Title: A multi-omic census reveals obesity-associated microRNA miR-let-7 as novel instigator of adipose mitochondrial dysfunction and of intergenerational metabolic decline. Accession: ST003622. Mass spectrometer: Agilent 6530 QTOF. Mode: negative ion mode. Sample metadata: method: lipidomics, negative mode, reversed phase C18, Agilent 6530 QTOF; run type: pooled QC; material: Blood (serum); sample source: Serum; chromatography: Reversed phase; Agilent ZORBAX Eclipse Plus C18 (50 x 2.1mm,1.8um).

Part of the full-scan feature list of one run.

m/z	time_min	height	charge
341.113	0.18	2.2e3	-
113.072	0.25	2.7e3	-
520.911	0.30	3.1e3	-
792.862	0.30	2.6e3	-
656.887	0.30	2.1e3	-
384.936	0.40	2.2e3	-
1035.998	0.50	1.7e4	-
957.973	0.54	6.0e3	-
1033.994	0.54	4.3e5	1
1037.000	0.54	2.4e3	-
956.979	0.57	3.4e3	-
955.975	0.67	1.7e4	-
226.979	0.68	4.0e3	-
1647.994	0.73	4.4e3	-
384.937	0.73	2.1e3	-
158.975	0.75	3.5e4	1
100.934	0.75	1.3e4	-
158.938	0.75	7.6e3	1
232.975	0.75	2.8e3	-
157.123	0.77	7.6e3	1
365.233	0.77	3.7e3	-
587.378	0.77	3.5e3	-
631.404	0.77	3.3e3	1
225.150	0.77	2.9e3	-
409.259	0.78	2.3e3	1
257.176	0.78	2.1e3	1
851.535	0.78	6.1e3	1
271.228	0.78	4.7e3	-
321.208	0.78	4.7e3	1
291.164	0.78	3.3e3	-
827.491	0.78	2.7e3	1
895.559	0.78	2.7e3	1
293.178	0.78	5.8e3	1
171.029	0.78	3.5e3	-
239.163	0.78	2.6e3	-
201.034	0.79	2.7e3	-
561.153	0.79	2.4e3	1
785.464	0.79	2.2e3	-
156.993	0.79	3.1e3	-
59.077	0.80	2.8e3	-
